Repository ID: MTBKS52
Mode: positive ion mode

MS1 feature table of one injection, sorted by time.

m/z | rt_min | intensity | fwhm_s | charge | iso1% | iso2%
102.016 | 0.07 | 1.4e1 | 4 | - | - | -
128.956 | 0.10 | 4.2e1 | 6 | - | - | -
102.017 | 0.12 | 1.0e1 | 6 | - | - | -
186.959 | 0.14 | 2.2e1 | 4 | - | - | -
135.951 | 0.15 | 1.7e1 | 6 | - | - | -
112.961 | 0.15 | 1.4e1 | 4 | - | - | -
114.970 | 0.16 | 1.4e1 | 8 | - | - | -
195.914 | 0.20 | 8.1e0 | 4 | - | - | -
145.935 | 0.24 | 2.9e1 | 9 | - | - | -
143.966 | 0.26 | 2.5e1 | 10 | 1 | 12 | -
139.026 | 0.27 | 8.1e0 | 10 | - | - | -
117.938 | 0.28 | 2.4e1 | 8 | - | - | -
102.014 | 0.29 | 8.1e0 | 4 | - | - | -
130.010 | 0.33 | 1.1e1 | 8 | - | - | -
158.007 | 0.35 | 1.8e1 | 7 | - | - | -
139.024 | 0.35 | 9.5e0 | 3 | - | - | -
118.948 | 0.36 | 1.2e1 | 5 | - | - | -
158.002 | 0.37 | 1.0e1 | 4 | - | - | -
236.942 | 0.37 | 9.1e0 | 3 | - | - | -
156.973 | 0.39 | 1.0e1 | 10 | - | - | -
117.937 | 0.40 | 2.7e1 | 5 | - | - | -
145.936 | 0.41 | 2.8e1 | 4 | - | - | -
142.964 | 0.41 | 1.0e1 | 4 | - | - | -
143.964 | 0.46 | 2.1e1 | 16 | - | - | -
117.939 | 0.48 | 2.4e1 | 8 | - | - | -
135.950 | 0.48 | 1.2e1 | 7 | - | - | -
135.946 | 0.49 | 1.7e1 | 4 | - | - | -
107.955 | 0.49 | 1.4e1 | 12 | - | - | -
145.958 | 0.50 | 1.3e1 | 7 | - | - | -
112.962 | 0.50 | 1.1e1 | 3 | - | - | -
156.969 | 0.50 | 8.1e0 | 4 | - | - | -
130.010 | 0.56 | 1.0e1 | 10 | - | - | -
117.941 | 0.58 | 2.1e1 | 3 | - | - | -
297.082 | 0.61 | 9.1e0 | 4 | - | - | -
158.007 | 0.63 | 1.9e1 | 10 | - | - | -
146.168 | 0.68 | 4.4e1 | 3 | - | - | -
105.007 | 0.69 | 4.1e1 | 4 | - | - | -
105.968 | 0.69 | 1.3e1 | 2 | - | - | -
528.888 | 0.70 | 4.5e1 | 3 | - | - | -
612.888 | 0.70 | 4.2e1 | 3 | - | - | -
613.878 | 0.70 | 3.8e1 | 2 | - | - | -
226.990 | 0.70 | 3.5e1 | 3 | - | - | -
496.905 | 0.70 | 3.5e1 | 3 | - | - | -
498.906 | 0.70 | 2.9e1 | 4 | - | - | -
302.908 | 0.70 | 1.5e1 | 3 | - | - | -
329.897 | 0.70 | 1.4e1 | 3 | - | - | -
101.027 | 0.70 | 1.2e1 | 4 | - | - | -
424.872 | 0.70 | 9.1e0 | 4 | - | - | -
452.910 | 0.71 | 4.3e1 | 3 | - | - | -
610.891 | 0.71 | 4.3e1 | 3 | - | - | -
555.864 | 0.71 | 3.8e1 | 3 | - | - | -
614.884 | 0.71 | 3.8e1 | 2 | - | - | -
701.801 | 0.71 | 3.3e1 | 3 | - | - | -
133.003 | 0.71 | 3.2e1 | 4 | - | - | -
557.863 | 0.71 | 3.2e1 | 3 | - | - | -
754.861 | 0.71 | 2.9e1 | 3 | - | - | -
222.918 | 0.71 | 2.7e1 | 2 | - | - | -
110.268 | 0.71 | 2.7e1 | 3 | - | - | -
785.824 | 0.71 | 2.5e1 | 2 | - | - | -
786.809 | 0.71 | 2.4e1 | 3 | - | - | -
297.949 | 0.71 | 2.4e1 | 4 | - | - | -
757.841 | 0.71 | 2.3e1 | 2 | - | - | -
726.878 | 0.71 | 1.7e1 | 3 | - | - | -
157.043 | 0.71 | 1.2e1 | 3 | - | - | -
100.027 | 0.72 | 4.4e1 | 5 | - | - | -
300.907 | 0.72 | 4.2e1 | 4 | - | - | -
497.909 | 0.72 | 2.7e1 | 3 | - | - | -
298.947 | 0.72 | 2.7e1 | 4 | - | - | -
482.859 | 0.72 | 2.5e1 | 4 | - | - | -
483.852 | 0.72 | 2.5e1 | 3 | - | - | -
481.860 | 0.72 | 2.0e1 | 3 | - | - | -
330.858 | 0.73 | 3.2e1 | 3 | - | - | -
244.875 | 0.73 | 2.9e1 | 4 | - | - | -
153.956 | 0.73 | 1.5e1 | 3 | - | - | -
151.956 | 0.73 | 1.2e1 | 4 | - | - | -
130.020 | 0.74 | 2.5e1 | 3 | - | - | -
360.838 | 0.78 | 5.1e1 | 2 | - | - | -
1023.537 | 0.78 | 5.0e1 | 2 | - | - | -
866.604 | 0.79 | 4.7e1 | 4 | - | - | -
1292.389 | 0.79 | 4.4e1 | 2 | - | - | -
1123.464 | 0.79 | 4.3e1 | 2 | - | - | -
210.890 | 0.79 | 4.9e1 | 3 | - | - | -
1031.523 | 0.79 | 4.9e1 | 2 | - | - | -
1058.494 | 0.79 | 4.9e1 | 2 | - | - | -
800.630 | 0.82 | 4.3e1 | 2 | - | - | -
120.068 | 0.85 | 3.4e1 | 4 | - | - | -
241.897 | 0.85 | 1.2e1 | 2 | - | - | -
114.973 | 0.86 | 1.9e1 | 4 | - | - | -
118.088 | 0.87 | 4.7e1 | 3 | - | - | -
202.959 | 0.88 | 1.5e1 | 5 | - | - | -
439.143 | 0.90 | 4.2e1 | 2 | - | - | -
159.057 | 0.90 | 4.0e1 | 3 | - | - | -
204.879 | 0.90 | 1.1e1 | 4 | - | - | -
264.027 | 0.92 | 5.0e1 | 8 | - | - | -
265.020 | 0.94 | 4.4e1 | 7 | - | - | -
712.700 | 0.94 | 3.7e1 | 2 | - | - | -
109.031 | 0.95 | 4.4e1 | 2 | - | - | -
485.116 | 0.95 | 3.1e1 | 2 | - | - | -
112.053 | 0.95 | 3.1e1 | 3 | - | - | -
115.043 | 0.95 | 2.6e1 | 5 | - | - | -
136.067 | 0.96 | 3.8e1 | 3 | - | - | -
631.151 | 0.96 | 2.7e1 | 2 | - | - | -
838.120 | 0.96 | 2.1e1 | 4 | - | - | -
337.097 | 0.96 | 5.1e1 | 3 | - | - | -
673.183 | 0.96 | 4.3e1 | 3 | - | - | -
859.120 | 0.96 | 3.1e1 | 4 | - | - | -
217.131 | 0.96 | 3.0e1 | 3 | - | - | -
495.019 | 0.97 | 4.1e1 | 7 | - | - | -
157.014 | 0.97 | 2.6e1 | 8 | - | - | -
146.095 | 0.97 | 2.2e1 | 4 | - | - | -
129.019 | 0.97 | 1.5e1 | 3 | - | - | -
499.115 | 0.98 | 2.1e1 | 5 | - | - | -
130.054 | 0.99 | 3.8e1 | 6 | - | - | -
161.097 | 0.99 | 1.8e1 | 3 | - | - | -
460.205 | 1.01 | 2.9e1 | 3 | - | - | -
144.982 | 1.01 | 8.8e0 | 4 | - | - | -
394.993 | 1.03 | 1.1e1 | 5 | - | - | -
102.054 | 1.03 | 9.6e0 | 3 | - | - | -
205.957 | 1.05 | 2.1e1 | 2 | - | - | -
185.011 | 1.07 | 5.0e1 | 8 | - | - | -
230.995 | 1.07 | 2.2e1 | 7 | - | - | -
147.080 | 1.07 | 1.8e1 | 7 | - | - | -
259.966 | 1.07 | 1.4e1 | 4 | - | - | -
174.890 | 1.07 | 1.4e1 | 4 | - | - | -
114.973 | 1.07 | 9.8e0 | 6 | - | - | -
157.018 | 1.08 | 3.2e1 | 4 | - | - | -
115.043 | 1.08 | 1.9e1 | 6 | - | - | -
116.073 | 1.08 | 9.5e0 | 4 | - | - | -
531.063 | 1.08 | 8.9e0 | 4 | - | - | -
130.053 | 1.09 | 2.3e1 | 5 | - | - | -
138.061 | 1.09 | 1.1e1 | 4 | - | - | -
215.016 | 1.09 | 1.0e1 | 5 | - | - | -
277.970 | 1.10 | 4.5e1 | 10 | - | - | -
383.075 | 1.10 | 2.3e1 | 2 | - | - | -
285.931 | 1.10 | 1.1e1 | 3 | - | - | -
172.981 | 1.10 | 8.5e0 | 5 | - | - | -
277.039 | 1.11 | 4.5e1 | 6 | - | - | -
321.966 | 1.11 | 2.1e1 | 4 | - | - | -
159.951 | 1.11 | 1.2e1 | 5 | - | - | -
291.025 | 1.11 | 1.1e1 | 5 | - | - | -
393.991 | 1.12 | 1.5e1 | 5 | - | - | -
115.045 | 1.13 | 2.3e1 | 4 | - | - | -
261.059 | 1.13 | 1.6e1 | 4 | - | - | -
365.114 | 1.14 | 1.5e1 | 7 | - | - | -
177.952 | 1.14 | 8.1e0 | 4 | - | - | -
277.034 | 1.16 | 3.3e1 | 3 | - | - | -
363.004 | 1.16 | 3.3e1 | 6 | - | - | -
148.061 | 1.16 | 2.4e1 | 3 | - | - | -
276.124 | 1.17 | 2.9e1 | 7 | - | - | -
157.017 | 1.18 | 1.8e1 | 6 | - | - | -
514.140 | 1.21 | 1.1e1 | 3 | - | - | -
158.969 | 1.22 | 2.6e1 | 7 | - | - | -
113.966 | 1.22 | 2.4e1 | 9 | - | - | -
130.970 | 1.22 | 2.0e1 | 8 | - | - | -
130.055 | 1.22 | 1.5e1 | 9 | - | - | -
141.962 | 1.23 | 4.5e1 | 10 | - | - | -
322.091 | 1.24 | 1.0e1 | 4 | - | - | -
152.059 | 1.26 | 2.9e1 | 2 | - | - | -
247.051 | 1.26 | 2.2e1 | 4 | - | - | -
145.969 | 1.26 | 1.5e1 | 5 | - | - | -
202.959 | 1.28 | 1.0e1 | 4 | - | - | -
133.062 | 1.29 | 9.9e0 | 11 | - | - | -
169.990 | 1.29 | 2.0e1 | 3 | - | - | -
101.025 | 1.29 | 1.8e1 | 5 | - | - | -
157.022 | 1.29 | 1.7e1 | 6 | - | - | -
219.099 | 1.29 | 1.3e1 | 4 | - | - | -
115.049 | 1.30 | 4.5e1 | 3 | - | - | -
136.064 | 1.30 | 3.3e1 | 3 | - | - | -
141.964 | 1.31 | 4.2e1 | 4 | - | - | -
148.066 | 1.31 | 1.3e1 | 5 | - | - | -
112.053 | 1.31 | 9.1e0 | 4 | - | - | -
161.095 | 1.32 | 4.8e1 | 2 | - | - | -
189.046 | 1.32 | 1.9e1 | 3 | - | - | -
114.970 | 1.32 | 1.3e1 | 13 | - | - | -
117.940 | 1.32 | 1.3e1 | 7 | - | - | -
158.965 | 1.34 | 4.1e1 | 17 | - | - | -
124.041 | 1.34 | 2.0e1 | 4 | - | - | -
150.056 | 1.34 | 1.2e1 | 3 | - | - | -
338.105 | 1.34 | 9.1e0 | 4 | - | - | -
143.033 | 1.34 | 2.1e1 | 6 | - | - | -
186.964 | 1.34 | 8.1e0 | 6 | - | - | -
329.938 | 1.35 | 1.3e1 | 4 | - | - | -
115.040 | 1.36 | 1.4e1 | 12 | - | - | -
145.933 | 1.36 | 1.4e1 | 8 | - | - | -
443.958 | 1.36 | 9.1e0 | 3 | - | - | -
242.996 | 1.37 | 4.4e1 | 5 | - | - | -
128.954 | 1.37 | 2.9e1 | 19 | - | - | -
277.034 | 1.37 | 2.3e1 | 6 | - | - | -
259.964 | 1.38 | 1.2e1 | 10 | - | - | -
203.048 | 1.38 | 8.1e0 | 4 | - | - | -
143.960 | 1.39 | 1.7e1 | 7 | - | - | -
104.055 | 1.42 | 2.7e1 | 5 | - | - | -
113.028 | 1.42 | 1.3e1 | 3 | - | - | -
213.961 | 1.43 | 9.1e0 | 4 | - | - | -
277.041 | 1.45 | 2.1e1 | 8 | - | - | -
257.946 | 1.45 | 1.5e1 | 4 | - | - | -
212.947 | 1.45 | 1.3e1 | 3 | - | - | -
118.089 | 1.45 | 1.2e1 | 3 | - | - | -
405.990 | 1.46 | 5.1e1 | 3 | - | - | -
673.181 | 1.46 | 4.1e1 | 4 | - | - | -
320.150 | 1.46 | 2.4e1 | 3 | - | - | -
464.983 | 1.46 | 1.6e1 | 3 | - | - | -
223.061 | 1.46 | 1.4e1 | 3 | - | - | -
450.981 | 1.47 | 4.8e1 | 3 | - | - | -
461.981 | 1.47 | 2.8e1 | 4 | - | - | -
106.054 | 1.47 | 9.1e0 | 4 | - | - | -
308.105 | 1.47 | 9.1e0 | 8 | - | - | -
314.987 | 1.48 | 1.1e1 | 4 | - | - | -
215.019 | 1.49 | 4.8e1 | 5 | - | - | -
175.027 | 1.49 | 4.0e1 | 4 | - | - | -
287.980 | 1.49 | 3.2e1 | 2 | - | - | -
291.959 | 1.49 | 1.8e1 | 3 | - | - | -
116.074 | 1.49 | 8.1e0 | 5 | - | - | -
201.960 | 1.50 | 3.2e1 | 3 | - | - | -
346.124 | 1.50 | 3.0e1 | 3 | - | - | -
189.043 | 1.50 | 1.5e1 | 6 | - | - | -
229.157 | 1.51 | 3.8e1 | 4 | - | - | -
263.003 | 1.51 | 1.2e1 | 5 | - | - | -
360.135 | 1.51 | 8.1e0 | 3 | - | - | -
264.971 | 1.51 | 8.1e0 | 5 | - | - | -
166.072 | 1.52 | 1.4e1 | 3 | - | - | -
256.131 | 1.54 | 2.3e1 | 5 | - | - | -
145.936 | 1.56 | 1.4e1 | 6 | - | - | -
128.954 | 1.59 | 3.2e1 | 13 | - | - | -
170.085 | 1.59 | 2.2e1 | 4 | - | - | -
202.956 | 1.60 | 9.1e0 | 8 | - | - | -
349.050 | 1.60 | 9.1e0 | 7 | - | - | -
228.968 | 1.61 | 2.9e1 | 3 | - | - | -
514.139 | 1.62 | 3.2e1 | 7 | - | - | -
322.587 | 1.62 | 4.3e1 | 9 | 2 | 61 | -
182.087 | 1.62 | 1.9e1 | 7 | - | - | -
114.974 | 1.63 | 1.4e1 | 11 | - | - | -
643.173 | 1.64 | 4.4e1 | 5 | - | - | -
139.007 | 1.64 | 1.4e1 | 4 | - | - | -
158.011 | 1.64 | 1.3e1 | 3 | - | - | -
147.047 | 1.65 | 1.1e1 | 5 | - | - | -
145.931 | 1.65 | 1.1e1 | 3 | - | - | -
124.051 | 1.67 | 2.2e1 | 4 | - | - | -
158.964 | 1.68 | 4.6e1 | 3 | - | - | -
330.066 | 1.68 | 2.5e1 | 7 | - | - | -
514.139 | 1.68 | 2.1e1 | 4 | - | - | -
139.962 | 1.71 | 8.1e0 | 4 | - | - | -
193.931 | 1.72 | 8.1e0 | 6 | - | - | -
117.939 | 1.73 | 1.7e1 | 4 | - | - | -
118.943 | 1.73 | 8.1e0 | 5 | - | - | -
158.966 | 1.73 | 4.9e1 | 3 | - | - | -
142.965 | 1.73 | 8.1e0 | 5 | - | - | -
308.099 | 1.78 | 8.1e0 | 4 | - | - | -
135.951 | 1.78 | 8.1e0 | 5 | - | - | -
117.935 | 1.79 | 1.4e1 | 6 | - | - | -
130.970 | 1.82 | 3.3e1 | 23 | - | - | -
158.011 | 1.83 | 1.6e1 | 3 | - | - | -
117.939 | 1.83 | 1.6e1 | 2 | - | - | -
113.034 | 1.84 | 5.0e1 | 4 | - | - | -
186.961 | 1.84 | 2.2e1 | 3 | - | - | -
538.134 | 1.86 | 2.4e1 | 4 | - | - | -
668.071 | 1.86 | 8.1e0 | 5 | - | - | -
614.156 | 1.87 | 4.5e1 | 4 | - | - | -
119.052 | 1.87 | 3.9e1 | 3 | - | - | -
229.156 | 1.87 | 3.0e1 | 5 | - | - | -
298.570 | 1.87 | 2.9e1 | 5 | - | - | -
275.566 | 1.87 | 2.0e1 | 6 | - | - | -
130.051 | 1.88 | 4.6e1 | 4 | - | - | -
189.958 | 1.88 | 3.1e1 | 3 | - | - | -
361.009 | 1.88 | 1.4e1 | 3 | - | - | -
152.060 | 1.89 | 3.8e1 | 2 | - | - | -
189.003 | 1.89 | 9.1e0 | 4 | - | - | -
241.157 | 1.91 | 2.7e1 | 5 | - | - | -
143.121 | 1.91 | 9.1e0 | 3 | - | - | -
128.954 | 1.92 | 3.6e1 | 5 | - | - | -
145.930 | 1.92 | 1.0e1 | 5 | - | - | -
169.014 | 1.93 | 3.8e1 | 3 | - | - | -
186.959 | 1.93 | 2.0e1 | 3 | - | - | -
186.959 | 2.00 | 2.0e1 | 6 | - | - | -
114.972 | 2.00 | 1.8e1 | 8 | - | - | -
145.934 | 2.00 | 1.2e1 | 4 | - | - | -
112.965 | 2.00 | 1.2e1 | 7 | - | - | -
169.011 | 2.00 | 9.1e0 | 5 | - | - | -
130.011 | 2.02 | 9.1e0 | 9 | - | - | -
117.935 | 2.02 | 8.7e0 | 3 | - | - | -
116.071 | 2.04 | 1.6e1 | 3 | - | - | -
241.161 | 2.08 | 9.1e0 | 7 | - | - | -
158.006 | 2.09 | 2.1e1 | 12 | - | - | -
130.013 | 2.09 | 8.1e0 | 3 | - | - | -
113.966 | 2.11 | 4.6e1 | 19 | - | - | -
114.976 | 2.11 | 9.0e0 | 4 | - | - | -
184.064 | 2.11 | 3.0e1 | 3 | - | - | -
139.020 | 2.12 | 8.1e0 | 4 | - | - | -
422.113 | 2.15 | 1.0e1 | 3 | - | - | -
112.960 | 2.17 | 8.1e0 | 3 | - | - | -
114.055 | 2.18 | 9.1e0 | 4 | - | - | -
159.968 | 2.19 | 1.1e1 | 4 | - | - | -
117.939 | 2.20 | 1.2e1 | 5 | - | - | -
568.140 | 2.21 | 3.0e1 | 2 | - | - | -
143.965 | 2.21 | 1.2e1 | 4 | - | - | -
132.109 | 2.22 | 1.1e1 | 4 | - | - | -
112.964 | 2.23 | 1.2e1 | 5 | - | - | -
114.971 | 2.23 | 1.2e1 | 3 | - | - | -
159.964 | 2.27 | 1.1e1 | 4 | - | - | -
128.956 | 2.27 | 5.0e1 | 15 | 1 | 10 | -
203.142 | 2.27 | 3.1e1 | 3 | - | - | -
186.960 | 2.27 | 2.8e1 | 6 | - | - | -
114.973 | 2.28 | 1.6e1 | 6 | - | - | -
145.938 | 2.28 | 1.3e1 | 10 | - | - | -
110.021 | 2.31 | 1.1e1 | 4 | - | - | -
130.015 | 2.32 | 1.0e1 | 4 | - | - | -
111.983 | 2.33 | 1.1e1 | 4 | - | - | -
130.007 | 2.33 | 1.3e1 | 4 | - | - | -
112.957 | 2.34 | 1.5e1 | 7 | - | - | -
128.954 | 2.35 | 4.8e1 | 28 | - | - | -
186.963 | 2.35 | 1.9e1 | 2 | - | - | -
111.019 | 2.36 | 1.9e1 | 4 | - | - | -
114.976 | 2.37 | 1.6e1 | 4 | - | - | -
271.082 | 2.38 | 1.0e1 | 5 | - | - | -
115.966 | 2.38 | 1.3e1 | 8 | - | - | -
217.156 | 2.39 | 2.7e1 | 4 | - | - | -
130.013 | 2.40 | 1.2e1 | 3 | - | - | -
112.017 | 2.42 | 9.4e0 | 9 | - | - | -
305.127 | 2.43 | 1.7e1 | 4 | - | - | -
114.973 | 2.43 | 1.7e1 | 11 | - | - | -
145.932 | 2.45 | 1.4e1 | 13 | - | - | -
117.938 | 2.47 | 8.6e0 | 4 | - | - | -
186.958 | 2.48 | 2.7e1 | 10 | - | - | -
307.087 | 2.50 | 8.1e0 | 5 | - | - | -
111.021 | 2.51 | 2.5e1 | 27 | - | - | -
180.093 | 2.52 | 8.1e0 | 4 | - | - | -
131.052 | 2.55 | 4.9e1 | 4 | - | - | -
102.016 | 2.58 | 1.1e1 | 8 | - | - | -
114.969 | 2.59 | 1.2e1 | 6 | - | - | -
307.079 | 2.59 | 1.0e1 | 4 | - | - | -
110.020 | 2.59 | 9.4e0 | 5 | - | - | -
295.133 | 2.63 | 8.1e0 | 4 | - | - | -
120.085 | 2.64 | 2.2e1 | 2 | - | - | -
112.017 | 2.64 | 9.1e0 | 4 | - | - | -
169.053 | 2.65 | 1.6e1 | 4 | - | - | -
110.019 | 2.66 | 9.1e0 | 17 | - | - | -
433.190 | 2.67 | 1.2e1 | 3 | - | - | -
112.020 | 2.68 | 1.1e1 | 3 | - | - | -
156.970 | 2.70 | 9.4e0 | 4 | - | - | -
139.023 | 2.70 | 9.1e0 | 5 | - | - | -
186.962 | 2.71 | 2.5e1 | 15 | - | - | -
404.154 | 2.71 | 2.0e1 | 5 | - | - | -
130.013 | 2.71 | 1.2e1 | 5 | - | - | -
143.970 | 2.71 | 9.1e0 | 5 | - | - | -
130.009 | 2.72 | 1.1e1 | 21 | - | - | -
102.016 | 2.75 | 1.3e1 | 7 | - | - | -
114.975 | 2.77 | 1.4e1 | 5 | - | - | -
158.078 | 2.77 | 1.3e1 | 3 | - | - | -
130.970 | 2.77 | 4.8e1 | 40 | - | - | -
159.028 | 2.78 | 1.4e1 | 4 | - | - | -
331.003 | 2.78 | 1.3e1 | 4 | - | - | -
166.087 | 2.78 | 8.1e0 | 4 | - | - | -
128.953 | 2.81 | 4.2e1 | 18 | - | - | -
111.984 | 2.82 | 1.1e1 | 6 | - | - | -
111.020 | 2.82 | 1.9e1 | 11 | - | - | -
156.969 | 2.83 | 1.0e1 | 4 | - | - | -
203.142 | 2.86 | 4.9e1 | 2 | - | - | -
112.015 | 2.86 | 1.2e1 | 3 | - | - | -
186.957 | 2.88 | 2.8e1 | 8 | - | - | -
112.956 | 2.88 | 9.1e0 | 4 | - | - | -
130.969 | 2.91 | 4.9e1 | 50 | - | - | -
231.171 | 2.91 | 1.4e1 | 4 | - | - | -
360.218 | 2.91 | 1.2e1 | 3 | - | - | -
115.967 | 2.92 | 1.2e1 | 10 | - | - | -
117.936 | 2.93 | 9.1e0 | 5 | - | - | -
130.012 | 2.93 | 1.0e1 | 4 | - | - | -
229.156 | 2.94 | 9.1e0 | 5 | - | - | -
110.021 | 2.96 | 1.0e1 | 4 | - | - | -
182.973 | 2.97 | 1.2e1 | 6 | - | - | -
359.228 | 2.97 | 9.1e0 | 5 | - | - | -
159.972 | 2.99 | 1.0e1 | 5 | - | - | -
102.016 | 2.99 | 9.3e0 | 8 | - | - | -
128.957 | 3.02 | 3.2e1 | 3 | - | - | -
158.005 | 3.02 | 2.3e1 | 12 | - | - | -
501.128 | 3.06 | 3.6e1 | 3 | - | - | -
100.509 | 3.06 | 1.4e1 | 3 | - | - | -
128.953 | 3.08 | 4.3e1 | 8 | - | - | -
112.962 | 3.10 | 1.1e1 | 4 | - | - | -
145.934 | 3.11 | 2.0e1 | 7 | - | - | -
111.985 | 3.11 | 1.3e1 | 4 | - | - | -
229.159 | 3.12 | 3.6e1 | 5 | - | - | -
112.019 | 3.12 | 9.1e0 | 3 | - | - | -
111.979 | 3.14 | 1.4e1 | 3 | - | - | -
221.095 | 3.19 | 1.1e1 | 2 | - | - | -
146.061 | 3.21 | 2.8e1 | 4 | - | - | -
165.067 | 3.22 | 1.0e1 | 5 | - | - | -
102.015 | 3.22 | 8.1e0 | 4 | - | - | -
112.960 | 3.23 | 1.3e1 | 7 | - | - | -
111.021 | 3.24 | 2.9e1 | 32 | - | - | -
114.974 | 3.25 | 1.1e1 | 7 | - | - | -
599.165 | 3.25 | 9.1e0 | 3 | - | - | -
110.022 | 3.25 | 8.6e0 | 7 | - | - | -
172.000 | 3.26 | 9.1e0 | 4 | - | - | -
128.956 | 3.27 | 4.0e1 | 9 | - | - | -
360.235 | 3.29 | 1.3e1 | 3 | - | - | -
130.011 | 3.30 | 1.4e1 | 5 | - | - | -
110.018 | 3.31 | 1.0e1 | 9 | - | - | -
158.008 | 3.31 | 2.6e1 | 14 | - | - | -
261.149 | 3.33 | 1.9e1 | 2 | - | - | -
169.978 | 3.33 | 9.0e0 | 4 | - | - | -
